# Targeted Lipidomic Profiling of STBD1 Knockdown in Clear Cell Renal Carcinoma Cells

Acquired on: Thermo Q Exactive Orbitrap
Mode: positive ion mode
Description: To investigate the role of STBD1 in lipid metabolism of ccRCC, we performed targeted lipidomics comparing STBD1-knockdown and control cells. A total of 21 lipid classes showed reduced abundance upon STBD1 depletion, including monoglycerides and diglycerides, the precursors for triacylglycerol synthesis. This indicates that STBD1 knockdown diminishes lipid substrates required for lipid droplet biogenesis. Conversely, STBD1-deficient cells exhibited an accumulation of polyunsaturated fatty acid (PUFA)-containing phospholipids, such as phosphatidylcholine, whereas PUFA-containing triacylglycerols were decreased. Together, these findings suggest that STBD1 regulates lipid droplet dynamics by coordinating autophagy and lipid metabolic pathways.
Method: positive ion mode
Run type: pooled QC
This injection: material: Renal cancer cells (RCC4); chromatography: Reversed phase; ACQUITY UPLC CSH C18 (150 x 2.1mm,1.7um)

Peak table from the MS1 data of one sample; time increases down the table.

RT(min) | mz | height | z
11.49 | 756.5907 | 3.5e5 | -
11.49 | 824.6562 | 3.0e5 | 1
11.49 | 757.2231 | 2.7e5 | -
11.49 | 772.2358 | 2.6e5 | 1
11.49 | 429.0891 | 2.6e5 | -
11.49 | 281.0516 | 2.3e5 | -
11.49 | 221.0846 | 1.2e5 | -
11.49 | 654.5794 | 1.2e5 | -
11.49 | 536.4432 | 1.1e5 | -
11.49 | 709.5149 | 1.0e5 | -
11.49 | 759.5713 | 9.9e4 | -
11.49 | 712.6094 | 9.5e4 | -
11.49 | 800.6145 | 9.1e4 | -
11.49 | 250.1775 | 8.2e4 | -
11.49 | 502.3168 | 7.6e4 | -
11.52 | 954.7252 | 8.3e5 | 1
11.52 | 808.6215 | 5.7e5 | 1
11.52 | 630.6185 | 5.0e5 | -
11.52 | 631.6224 | 4.0e5 | -
11.52 | 693.5404 | 3.0e5 | 1
11.52 | 832.6635 | 2.9e5 | 1
11.52 | 589.5562 | 2.7e5 | -
11.52 | 648.6290 | 2.6e5 | 1
11.52 | 693.5675 | 2.1e5 | -
11.52 | 688.5864 | 1.6e5 | -
11.52 | 801.6880 | 1.5e5 | -
11.52 | 392.2914 | 1.2e5 | -
11.52 | 872.6511 | 1.2e5 | -
11.52 | 916.6802 | 1.0e5 | -
11.52 | 794.6415 | 9.0e4 | -
11.52 | 810.6817 | 8.8e4 | -
11.52 | 919.6989 | 8.5e4 | -
11.52 | 910.5137 | 7.9e4 | -
11.52 | 815.8195 | 7.4e4 | -
11.52 | 424.3635 | 7.2e4 | -
11.52 | 706.5398 | 7.1e4 | -
11.52 | 228.1957 | 6.5e4 | -
11.52 | 228.2321 | 5.5e4 | -
11.52 | 733.5550 | 4.8e4 | -
11.52 | 736.5420 | 4.3e4 | -
11.52 | 682.6903 | 4.1e4 | -
11.55 | 774.5400 | 6.5e5 | 1
11.55 | 677.5699 | 3.1e5 | 1
11.55 | 842.5265 | 1.8e5 | 1
11.55 | 369.3515 | 1.5e5 | -
11.55 | 780.5897 | 1.4e5 | -
11.55 | 437.1938 | 1.2e5 | -
11.55 | 831.6950 | 9.3e4 | -
11.55 | 428.3850 | 5.1e4 | -
11.57 | 928.7085 | 2.7e5 | -
11.57 | 604.6032 | 2.2e5 | -
11.57 | 719.5582 | 2.1e5 | -
11.57 | 790.5612 | 7.2e4 | -
11.57 | 241.1797 | 5.5e4 | -
11.57 | 575.5019 | 5.0e4 | -
11.57 | 742.5733 | 4.2e4 | -
11.60 | 551.5039 | 6.2e5 | 1
11.60 | 800.6526 | 5.4e5 | 1
11.60 | 659.4841 | 4.1e5 | 1
11.60 | 625.5172 | 1.7e5 | -
11.60 | 649.4550 | 1.1e5 | -
11.60 | 489.9449 | 5.1e4 | -
11.60 | 612.1833 | 4.4e4 | -
11.60 | 488.3008 | 3.7e4 | -
11.62 | 706.5750 | 7.1e5 | 1
11.62 | 651.5322 | 5.2e5 | 1
11.62 | 607.4705 | 4.7e5 | 1
11.62 | 1136.8043 | 3.6e5 | 1
11.62 | 1158.7864 | 3.4e5 | 1
11.62 | 313.2737 | 3.0e5 | 1
11.62 | 629.5509 | 2.4e5 | -
11.62 | 586.5413 | 2.2e5 | -
11.62 | 728.5570 | 1.7e5 | 1
11.62 | 563.6243 | 1.3e5 | -
11.62 | 650.6451 | 1.3e5 | -
11.62 | 653.4664 | 7.7e4 | -
11.62 | 527.4351 | 4.1e4 | -
11.65 | 872.6385 | 2.9e5 | 1
11.65 | 903.6548 | 2.3e5 | 1
11.65 | 894.6243 | 1.1e5 | 1
11.65 | 893.6257 | 8.8e4 | -
11.65 | 734.5679 | 5.1e4 | -
11.65 | 726.6250 | 5.0e4 | -
11.65 | 676.4744 | 4.8e4 | -
11.65 | 920.6429 | 4.6e4 | -
11.65 | 674.5573 | 4.4e4 | -
11.65 | 241.2161 | 4.3e4 | -
11.65 | 228.1049 | 3.7e4 | -
11.68 | 1186.0198 | 3.4e5 | 1
11.68 | 757.5943 | 1.9e5 | 1
11.68 | 1110.7888 | 1.5e5 | 1
11.68 | 1132.7710 | 1.2e5 | -
11.68 | 778.5731 | 1.1e5 | 1
11.68 | 823.6371 | 6.6e4 | -
11.68 | 971.6415 | 6.2e4 | -
11.68 | 795.6471 | 4.3e4 | -
11.68 | 377.3262 | 3.9e4 | -
11.70 | 846.6229 | 6.1e5 | 1
11.70 | 633.4860 | 5.8e5 | 1
11.70 | 754.5723 | 5.4e5 | 1
11.70 | 612.5569 | 3.2e5 | 1
11.70 | 651.5543 | 2.3e5 | -
11.70 | 685.5001 | 1.6e5 | 1
11.70 | 698.5935 | 1.5e5 | 1
11.70 | 703.5481 | 1.2e5 | -
11.70 | 577.5198 | 8.6e4 | 1
11.70 | 890.5867 | 8.5e4 | 1
11.70 | 675.4710 | 6.2e4 | -
11.73 | 809.6519 | 7.0e5 | 1
11.73 | 693.5651 | 6.4e5 | 1
11.73 | 662.5724 | 4.4e5 | 1
11.73 | 693.5421 | 4.0e5 | 1
11.73 | 1212.0353 | 3.9e5 | 1
11.73 | 812.6166 | 2.9e5 | 1
11.73 | 776.5545 | 2.2e5 | 1
11.73 | 688.5854 | 1.7e5 | -
11.73 | 683.5018 | 1.6e5 | -
11.73 | 341.3051 | 1.6e5 | -
11.73 | 591.5704 | 1.3e5 | 1
11.73 | 633.6121 | 1.1e5 | -
11.73 | 653.5726 | 8.9e4 | -
11.73 | 877.6397 | 7.5e4 | -
11.73 | 661.6131 | 7.5e4 | -
11.73 | 663.6763 | 7.1e4 | -
11.73 | 743.7504 | 6.3e4 | -
11.73 | 283.1903 | 5.7e4 | -
11.73 | 689.6139 | 5.5e4 | -
11.73 | 283.1751 | 4.6e4 | -
11.73 | 239.1488 | 4.4e4 | -
11.75 | 838.6305 | 5.9e5 | 1
11.75 | 625.6413 | 3.3e5 | 1
11.75 | 739.7165 | 2.8e5 | 1
11.75 | 339.2894 | 2.1e5 | 1
11.75 | 868.6051 | 1.7e5 | 1
11.75 | 717.8011 | 1.6e5 | -
11.75 | 1238.0507 | 1.5e5 | 1
11.75 | 337.8497 | 1.2e5 | -
11.75 | 649.6608 | 8.3e4 | -
11.75 | 716.7341 | 7.4e4 | -
11.75 | 675.5557 | 6.7e4 | -
11.75 | 844.5404 | 4.8e4 | -
11.75 | 1148.8005 | 4.7e4 | -
11.75 | 880.6018 | 4.6e4 | -
11.78 | 659.5017 | 4.2e5 | 1
11.78 | 864.6459 | 3.1e5 | 1
11.78 | 638.5729 | 3.0e5 | 1
11.78 | 892.6796 | 1.3e5 | 1
11.78 | 1264.0652 | 8.9e4 | -
11.78 | 603.5361 | 5.9e4 | -
11.78 | 711.5164 | 5.7e4 | -
11.78 | 839.6978 | 4.9e4 | -
11.78 | 688.6115 | 4.8e4 | -
11.78 | 604.5649 | 3.9e4 | -
11.78 | 536.1661 | 3.7e4 | -
11.81 | 820.6631 | 3.6e5 | 1
11.81 | 1221.3480 | 2.1e5 | 1
11.81 | 1220.3473 | 1.7e5 | -
11.81 | 798.6819 | 1.2e5 | -
11.81 | 906.6178 | 1.0e5 | 1
11.81 | 771.6384 | 9.8e4 | -
11.81 | 932.6338 | 7.0e4 | 1
11.81 | 256.2634 | 6.7e4 | -
11.81 | 786.6373 | 4.7e4 | -
11.83 | 1122.7892 | 8.3e4 | -
11.83 | 1144.7714 | 7.9e4 | -
11.83 | 601.5183 | 4.9e4 | -
11.86 | 550.6294 | 5.7e5 | 1
11.89 | 996.7331 | 7.1e5 | 1
11.89 | 704.6167 | 3.0e5 | 1
11.89 | 637.6613 | 2.5e5 | -
11.89 | 650.6443 | 2.2e5 | -
11.89 | 674.6067 | 1.0e5 | -
11.91 | 974.7513 | 7.7e5 | 1
11.91 | 651.5542 | 3.6e5 | 1
11.91 | 620.5981 | 3.5e5 | 1
11.91 | 698.2552 | 1.8e5 | 1
11.91 | 664.6254 | 1.6e5 | 1
11.91 | 634.6136 | 1.2e5 | 1
11.91 | 656.5960 | 1.1e5 | -
11.91 | 633.6662 | 9.6e4 | -
11.94 | 576.5719 | 8.0e5 | 1
11.94 | 594.5824 | 5.8e5 | 1
11.94 | 948.7351 | 4.8e5 | 1
11.94 | 602.5877 | 4.4e5 | 1
11.94 | 970.7170 | 3.1e5 | 1
11.94 | 578.5879 | 1.6e5 | -
11.94 | 748.5850 | 1.5e5 | 1
11.94 | 624.6290 | 1.2e5 | -
11.94 | 831.6627 | 7.6e4 | -
11.94 | 890.6616 | 6.5e4 | 1
11.94 | 681.6867 | 5.4e4 | -
11.94 | 707.4924 | 4.7e4 | -
11.94 | 702.5404 | 4.3e4 | -
11.94 | 764.7718 | 3.7e4 | -
11.97 | 648.6291 | 6.5e5 | 1
11.97 | 868.6801 | 3.3e5 | 1
11.97 | 900.6501 | 3.1e5 | 1
11.97 | 854.7199 | 3.1e5 | 1
11.97 | 890.6228 | 1.7e5 | 1
11.97 | 832.5811 | 1.5e5 | -
